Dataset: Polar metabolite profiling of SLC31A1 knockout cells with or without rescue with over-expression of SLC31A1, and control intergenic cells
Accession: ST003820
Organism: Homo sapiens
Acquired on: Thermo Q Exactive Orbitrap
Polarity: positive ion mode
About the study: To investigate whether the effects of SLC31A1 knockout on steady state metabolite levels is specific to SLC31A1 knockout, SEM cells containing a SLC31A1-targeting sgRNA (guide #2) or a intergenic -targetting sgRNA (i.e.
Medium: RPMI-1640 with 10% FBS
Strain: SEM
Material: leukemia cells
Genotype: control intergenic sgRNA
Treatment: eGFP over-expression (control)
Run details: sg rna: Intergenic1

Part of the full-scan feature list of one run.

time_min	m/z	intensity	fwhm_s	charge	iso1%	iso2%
8.59	152.082	4.1e6	10	-	-	-
8.59	143.081	4.1e6	8	-	-	-
8.59	130.097	4.0e6	6	-	-	-
8.59	181.108	3.9e6	6	-	-	-
8.59	309.065	3.8e6	8	1	13	-
8.59	149.082	3.8e6	8	-	-	-
8.59	165.113	3.8e6	6	-	-	-
8.59	131.081	3.7e6	10	-	-	-
8.59	138.066	3.7e6	10	-	-	-
8.59	115.087	3.7e6	8	-	-	-
8.59	138.102	3.6e6	6	-	-	-
8.59	123.066	3.6e6	10	-	-	-
8.59	129.066	3.5e6	10	-	-	-
8.59	114.066	3.3e6	10	-	-	-
8.59	141.077	3.3e6	10	-	-	-
8.59	197.103	3.3e6	8	-	-	-
8.62	219.097	1.6e7	11	1	9	9
8.62	125.034	1.2e7	11	1	6	-
8.70	212.095	3.4e7	30	-	-	-
8.70	202.035	6.1e6	8	1	9	-
8.70	192.050	5.3e6	14	1	6	-
8.70	147.040	3.5e6	8	-	-	-
8.81	86.060	5.3e6	5	-	-	-
8.81	206.066	4.4e6	10	-	-	-
8.83	120.065	6.1e7	13	1	4	-
8.83	104.107	1.4e7	6	-	-	-
8.83	74.060	7.3e6	10	1	3	-
8.89	125.076	1.6e7	11	-	-	-
8.89	102.055	1.1e7	8	1	5	-
8.89	80.948	4.0e6	6	-	-	-
8.91	132.066	4.5e8	11	1	6	1
8.91	156.077	1.0e8	11	1	7	1
8.91	165.088	9.2e7	10	-	-	-
8.91	362.084	4.1e7	13	1	9	3
8.91	86.060	1.9e7	13	1	4	-
8.91	110.071	1.8e7	11	1	8	-
8.91	284.106	1.8e7	13	1	9	-
8.91	258.121	1.2e7	8	-	-	-
8.91	184.073	1.1e7	11	1	6	-
8.91	233.077	1.1e7	8	1	10	-
8.91	440.061	1.1e7	11	1	14	9
8.91	361.087	1.0e7	13	-	-	-
8.91	90.055	9.7e6	6	-	-	-
8.91	114.055	6.6e6	11	1	7	-
8.91	262.103	6.0e6	8	-	-	-
8.91	259.108	5.6e6	11	-	-	-
8.91	164.085	5.1e6	8	-	-	-
8.91	283.110	4.3e6	13	-	-	-
8.91	124.999	4.0e6	11	-	-	-
8.91	215.066	3.7e6	30	-	-	-
8.94	258.110	1.7e9	11	1	9	1
8.96	104.107	2.5e8	6	1	6	-
8.96	132.076	1.9e8	11	1	5	-
8.96	280.092	1.7e7	10	1	7	-
8.96	133.069	1.6e7	14	1	2	-
8.96	336.088	1.5e7	13	1	10	-
8.96	118.079	1.2e7	14	-	-	-
8.96	258.096	1.2e7	11	-	-	-
8.96	129.066	9.3e6	6	1	7	-
8.96	258.099	6.8e6	11	-	-	-
8.96	432.143	5.3e6	6	-	-	-
8.96	118.086	4.8e6	27	1	8	-
8.99	441.163	1.6e7	11	1	19	-
8.99	265.112	8.0e6	24	1	14	4
9.02	90.055	1.6e7	11	-	-	-
9.02	334.090	8.7e6	25	-	-	-
9.10	333.086	7.7e7	25	-	-	-
9.10	355.068	1.2e7	24	1	11	-
9.12	146.092	4.9e6	6	-	-	-
9.12	122.071	4.0e6	26	-	-	-
9.12	85.076	4.0e6	6	-	-	-
9.12	87.092	3.9e6	6	-	-	-
9.12	126.103	3.4e6	14	-	-	-
9.12	103.087	3.4e6	8	-	-	-
9.15	124.087	1.2e7	16	-	-	-
9.15	98.071	8.7e6	6	-	-	-
9.20	284.070	7.4e6	13	-	-	-
9.23	170.058	4.2e7	14	1	4	-
9.26	146.092	9.1e6	8	1	4	-
9.26	111.092	6.9e6	14	-	-	-
9.26	112.087	6.3e6	16	1	6	-
9.28	84.044	1.7e7	8	-	-	-
9.28	664.117	1.5e7	14	-	-	-
9.28	173.056	1.3e7	14	1	6	-
9.28	171.076	8.9e6	16	1	8	3
9.28	101.071	8.1e6	19	-	-	-
9.28	169.058	6.9e6	14	-	-	-
9.36	147.076	3.8e8	14	1	0	1
9.36	130.050	3.4e8	14	1	0	-
9.36	148.080	2.1e7	14	1	10	-
9.36	131.053	1.8e7	14	1	2	-
9.36	84.044	1.8e7	8	1	5	-
9.36	665.120	3.7e6	14	-	-	-
9.39	123.055	7.6e6	24	1	7	-
9.42	126.022	2.6e7	13	1	3	4
9.42	169.986	3.6e6	16	-	-	-
9.47	133.061	4.8e7	11	1	4	-
9.47	146.165	1.3e7	24	1	6	-
9.47	111.092	1.2e7	21	1	7	5
9.47	112.087	1.0e7	21	1	5	-
9.47	126.102	7.9e6	13	1	7	-
9.47	128.118	5.0e6	13	-	-	-
9.47	87.055	4.9e6	11	-	-	-
9.47	136.062	4.2e6	32	1	5	-
9.47	151.098	4.0e6	21	-	-	-
9.47	73.076	3.9e6	10	-	-	-
9.47	140.082	3.8e6	13	-	-	-
9.47	153.113	3.7e6	14	-	-	-
9.47	361.183	3.7e6	10	1	13	-
9.47	137.082	3.6e6	14	-	-	-
9.52	155.043	5.0e6	13	-	-	-
9.55	90.055	4.3e6	13	-	-	-
9.58	104.071	1.7e7	13	1	5	-
9.66	118.086	8.9e6	18	1	6	-
9.69	131.118	2.4e7	13	1	6	-
9.69	85.076	1.5e7	6	1	4	-
9.69	284.070	1.3e7	6	1	11	4
9.69	114.091	1.2e7	8	1	7	-
9.69	132.102	1.1e7	18	1	5	-
9.69	103.087	6.2e6	6	-	-	-
9.69	87.092	5.7e6	18	-	-	-
9.71	399.144	5.7e7	8	1	16	4
9.74	124.087	1.5e7	10	1	7	-
9.74	98.071	1.2e7	10	-	-	-
9.77	130.050	4.9e7	8	1	9	-
9.77	106.050	8.4e6	14	1	4	-
9.77	76.039	3.5e6	13	-	-	-
9.79	184.080	7.6e6	21	-	-	-
9.79	216.063	6.5e6	13	-	-	-
9.79	222.029	3.4e6	18	-	-	-
9.82	184.073	1.9e9	18	1	5	1
9.82	367.139	3.2e8	14	1	11	2
9.82	262.050	3.7e7	10	-	-	-
9.82	206.055	1.9e7	19	1	6	-
9.82	84.044	1.5e7	18	-	-	-
9.82	427.106	1.1e7	8	1	11	-
9.82	125.000	1.0e7	11	-	-	-
9.82	339.108	6.9e6	14	1	10	-
9.82	185.071	6.3e6	16	-	-	-
9.85	389.121	5.3e6	10	1	11	-
9.85	550.206	5.2e6	10	1	22	-
9.93	148.060	2.6e8	14	1	0	-
9.93	124.087	2.4e7	6	1	9	-
9.93	102.055	1.4e7	14	1	4	-
9.93	149.064	1.4e7	14	-	-	-
9.93	186.077	1.1e7	10	-	-	-
9.93	131.118	6.5e6	16	-	-	-
9.93	85.076	5.5e6	6	-	-	-
9.93	103.087	3.5e6	6	-	-	-
9.93	156.042	3.4e6	14	-	-	-
9.98	688.136	6.2e6	11	1	35	-
10.01	87.092	6.1e6	13	-	-	-
10.06	505.069	1.3e8	8	1	19	8
10.06	508.073	8.1e6	8	1	18	10
10.06	136.060	7.5e6	14	1	4	-
10.06	132.102	7.5e6	10	1	8	-
10.06	186.077	6.7e6	5	-	-	-
10.06	114.091	5.9e6	8	-	-	-
10.06	527.052	4.6e6	16	1	19	8
10.06	134.045	3.3e6	10	-	-	-
10.09	120.102	8.6e6	11	1	6	-
10.09	118.086	7.5e6	8	1	5	-
10.14	85.076	7.2e6	5	-	-	-
10.17	131.118	3.5e6	16	-	-	-
10.19	428.037	1.1e7	10	1	11	-
10.19	250.092	3.5e6	11	1	10	-
10.30	166.071	5.5e7	14	1	6	1
10.30	85.076	1.1e7	6	-	-	-
10.30	136.062	5.8e6	21	-	-	-
10.33	608.089	5.4e6	10	1	21	6
10.33	204.087	5.3e6	11	1	6	-
10.35	130.050	1.9e7	6	-	-	-
10.35	212.095	1.5e7	27	-	-	-
10.35	112.087	5.1e6	27	1	6	-
10.35	147.076	4.1e6	6	-	-	-
10.46	176.106	5.2e6	6	-	-	-
10.46	135.079	3.7e6	6	-	-	-
10.54	188.176	4.6e6	45	-	-	-
10.68	98.071	1.3e7	21	-	-	-
10.68	176.106	9.6e6	15	1	9	-
10.68	135.079	5.4e6	10	-	-	-
10.68	111.079	4.0e6	15	1	5	-
10.79	74.096	4.2e6	11	1	5	-
10.81	284.070	4.8e6	8	-	-	-
10.81	112.087	4.3e6	8	1	6	-
10.98	124.087	4.9e7	6	1	6	-
10.98	135.079	6.4e6	10	1	7	-
10.98	85.076	4.2e6	6	-	-	-
11.00	508.003	4.5e7	8	1	12	3
11.00	529.971	1.0e7	8	1	26	19
11.00	284.070	9.6e6	6	1	11	5
11.00	112.087	7.2e6	6	1	6	-
11.00	140.082	6.8e6	11	-	-	-
11.00	111.092	5.0e6	6	-	-	-
11.00	137.082	4.3e6	6	-	-	-
11.00	151.098	4.1e6	10	1	6	-
11.00	255.043	3.8e6	6	-	-	-
11.00	110.071	3.7e6	8	1	6	-
11.00	123.040	3.3e6	8	1	10	13
11.22	136.062	1.3e7	11	1	6	-
